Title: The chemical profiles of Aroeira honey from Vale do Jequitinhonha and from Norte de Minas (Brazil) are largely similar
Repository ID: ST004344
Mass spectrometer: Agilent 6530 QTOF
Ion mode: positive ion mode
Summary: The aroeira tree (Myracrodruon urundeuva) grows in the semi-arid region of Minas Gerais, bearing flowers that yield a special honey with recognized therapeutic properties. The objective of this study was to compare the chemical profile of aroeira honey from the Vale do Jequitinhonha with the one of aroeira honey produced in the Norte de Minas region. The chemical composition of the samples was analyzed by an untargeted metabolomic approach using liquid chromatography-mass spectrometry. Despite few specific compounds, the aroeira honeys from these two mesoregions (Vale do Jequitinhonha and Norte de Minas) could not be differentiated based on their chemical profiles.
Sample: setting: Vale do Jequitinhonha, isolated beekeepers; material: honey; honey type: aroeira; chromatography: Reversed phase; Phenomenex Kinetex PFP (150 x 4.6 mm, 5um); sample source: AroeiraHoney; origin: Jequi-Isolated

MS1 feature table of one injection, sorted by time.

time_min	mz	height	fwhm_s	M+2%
3.39	305.121	1.4e3	3	-
3.39	289.091	1.3e3	3	-
3.39	361.112	1.3e3	5	-
3.39	180.066	1.3e3	3	-
3.39	367.113	1.1e3	3	-
3.39	126.969	1.1e3	6	-
3.40	105.038	9.5e2	5	-
3.40	102.128	2.0e3	4	-
3.40	158.153	1.4e3	3	-
3.40	162.075	1.0e3	4	-
3.40	125.024	9.4e2	20	-
3.40	231.084	9.2e2	5	-
3.42	316.995	2.0e3	31	-
3.43	141.958	1.2e3	15	-
3.44	244.942	1.9e3	31	-
3.44	100.933	1.8e3	12	-
3.45	174.990	1.8e3	42	-
3.45	204.057	1.6e3	13	-
3.45	174.969	1.1e3	6	-
3.45	186.968	1.0e3	4	-
3.45	134.059	1.5e3	5	-
3.45	122.054	1.3e3	22	-
3.45	180.974	1.0e3	3	-
3.46	254.995	1.5e3	6	-
3.46	250.087	1.0e3	16	-
3.47	122.096	3.0e3	3	-
3.47	122.967	1.8e3	8	-
3.47	157.008	1.7e3	16	-
3.47	125.928	1.2e3	3	-
3.47	142.907	1.2e3	4	-
3.48	414.270	2.7e3	104	-
3.48	149.059	2.5e3	6	-
3.48	133.928	1.4e3	21	-
3.48	107.083	9.7e2	5	-
3.49	301.192	1.7e3	7	-
3.49	255.268	1.3e3	4	-
3.49	124.897	1.0e3	7	-
3.49	151.029	8.9e2	9	-
3.50	179.070	1.1e3	14	-
3.50	145.009	1.1e3	7	-
3.50	133.065	9.8e2	2	-
3.51	240.943	2.5e3	98	-
3.51	371.317	9.2e2	8	-
3.52	193.931	1.3e3	10	-
3.52	146.081	1.3e3	6	-
3.54	180.973	9.9e2	4	-
3.55	313.178	9.9e2	13	-
3.56	175.919	1.0e3	8	-
3.56	186.968	1.1e3	5	-
3.56	102.944	9.1e2	13	-
3.57	111.045	1.4e3	37	-
3.57	167.031	1.3e3	6	-
3.58	265.025	1.6e3	4	-
3.58	353.303	1.4e3	23	-
3.59	140.957	1.9e3	34	-
3.59	270.966	9.3e2	28	-
3.60	122.965	2.5e3	3	-
3.60	109.944	2.3e3	3	-
3.60	125.927	1.2e3	3	-
3.60	303.146	1.0e3	6	-
3.61	122.097	2.7e3	4	-
3.61	123.116	9.5e2	4	-
3.61	105.071	9.4e2	14	-
3.62	315.157	2.1e3	5	-
3.62	279.160	2.0e3	23	-
3.62	127.073	1.1e3	31	-
3.66	314.085	3.5e3	8	-
3.66	331.318	9.3e2	5	-
3.66	134.061	8.9e2	13	-
3.67	141.004	1.3e3	6	-
3.67	250.085	9.8e2	11	-
3.68	238.070	1.7e3	9	-
3.68	394.302	1.1e3	13	-
3.69	238.074	1.5e3	7	-
3.69	274.091	1.2e3	5	-
3.69	125.022	9.5e2	5	-
3.70	130.050	3.1e3	8	-
3.70	241.944	2.1e3	45	-
3.70	216.122	1.2e3	10	-
3.71	137.046	2.4e3	6	-
3.71	152.982	1.4e3	15	-
3.71	256.083	1.4e3	11	-
3.71	140.986	1.3e3	9	-
3.71	144.981	1.1e3	27	-
3.71	392.286	9.8e2	10	-
3.72	126.967	1.2e3	21	-
3.74	142.906	1.1e3	13	-
3.75	329.173	3.0e3	7	-
3.75	122.097	2.2e3	3	-
3.75	273.185	1.9e3	27	-
3.75	109.943	1.8e3	3	-
3.75	394.305	1.0e3	3	-
3.75	245.077	9.5e2	4	-
3.75	105.035	9.4e2	6	-
3.76	297.240	2.9e3	4	-
3.76	257.244	1.0e3	6	-
3.76	113.059	9.6e2	8	-
3.77	180.974	1.2e3	11	-
3.77	329.084	1.0e3	8	-
3.77	107.084	9.4e2	4	-
3.78	236.151	1.4e3	4	-
3.78	265.023	1.8e3	16	-
3.79	128.070	1.0e3	10	-
3.80	161.060	2.8e3	52	-
3.80	279.158	1.8e3	4	-
3.80	392.291	1.1e3	3	-
3.81	106.972	1.1e3	9	-
3.81	114.947	9.9e2	7	-
3.82	116.071	2.2e3	10	-
3.82	407.115	9.6e2	11	-
3.82	141.001	9.0e2	11	-
3.83	250.087	1.1e3	17	-
3.83	115.929	9.9e2	8	-
3.83	110.070	1.7e3	49	-
3.83	207.032	9.9e2	8	-
3.83	198.932	9.6e2	8	-
3.84	353.301	1.2e3	6	-
3.85	234.148	1.3e3	13	-
3.85	419.315	1.1e3	37	-
3.86	100.933	1.9e3	8	-
3.87	174.967	9.8e2	5	-
3.87	145.008	9.2e2	10	-
3.87	241.030	9.0e2	16	-
3.88	193.928	1.1e3	4	-
3.88	141.958	9.6e2	10	-
3.88	252.953	9.4e2	7	-
3.89	179.071	1.3e3	27	-
3.89	122.097	3.2e3	3	-
3.89	109.944	2.0e3	3	-
3.89	122.968	1.7e3	22	-
3.89	124.040	1.2e3	4	-
3.89	129.055	1.1e3	10	-
3.89	146.084	9.7e2	13	-
3.89	579.292	9.0e2	4	-
3.90	166.959	1.7e3	88	-
3.90	133.064	1.2e3	26	-
3.90	255.268	1.1e3	5	-
3.90	135.117	1.0e3	3	-
3.90	204.055	1.0e3	7	-
3.90	125.927	9.7e2	4	-
3.91	167.034	1.8e3	45	-
3.91	245.081	1.2e3	6	-
3.91	254.996	9.3e2	16	-
3.92	113.034	2.0e3	6	-
3.92	924.014	1.2e3	12	-
3.92	151.028	1.1e3	9	-
3.92	141.005	9.3e2	8	-
3.92	213.186	9.1e2	8	-
3.92	136.062	8.8e2	10	-
3.93	339.127	3.0e3	22	-
3.93	315.157	2.1e3	9	-
3.93	303.145	1.2e3	6	-
3.93	135.080	1.0e3	22	-
3.93	105.033	1.0e3	12	-
3.93	221.118	8.9e2	4	-
3.94	145.124	1.2e3	4	-
3.94	392.291	1.2e3	8	-
3.94	125.024	1.0e3	25	-
3.94	271.263	9.8e2	21	-
3.95	393.297	3.0e3	70	-
3.95	279.160	2.0e3	51	-
3.95	244.941	1.7e3	26	-
3.95	392.287	1.1e3	14	-
3.95	943.990	1.1e3	12	-
3.95	141.961	1.0e3	5	-
3.97	419.319	9.7e2	2	-
3.98	123.045	1.0e3	5	-
3.98	120.907	9.7e2	13	-
3.99	122.097	2.1e3	3	-
3.99	137.046	1.4e3	11	-
3.99	114.949	1.0e3	3	-
3.99	137.963	1.3e3	7	-
4.00	441.801	1.3e3	32	-
4.00	140.996	9.3e2	5	-
4.01	138.964	2.8e3	99	-
4.01	174.991	1.5e3	34	-
4.01	382.147	1.2e3	26	-
4.01	204.058	1.0e3	6	-
4.02	152.981	1.6e3	21	-
4.02	234.150	1.1e3	4	-
4.02	114.970	1.0e3	5	-
4.03	102.944	1.0e3	34	-
4.04	394.303	1.0e3	20	-
4.05	254.993	9.5e2	6	-
4.05	236.150	1.1e3	16	-
4.05	129.057	9.3e2	5	-
4.06	419.313	1.3e3	5	-
4.06	144.980	1.0e3	7	-
4.06	216.125	9.7e2	3	-
4.06	151.030	8.9e2	7	-
4.07	109.101	1.2e3	10	-
4.08	102.128	1.6e3	7	-
4.08	141.002	1.1e3	5	-
4.09	109.943	2.0e3	2	-
4.09	125.928	1.3e3	3	-
4.09	422.327	9.5e2	22	-
4.10	122.096	2.9e3	3	-
4.10	329.172	2.1e3	10	-
4.10	353.303	1.4e3	9	-
4.10	303.150	8.9e2	3	-
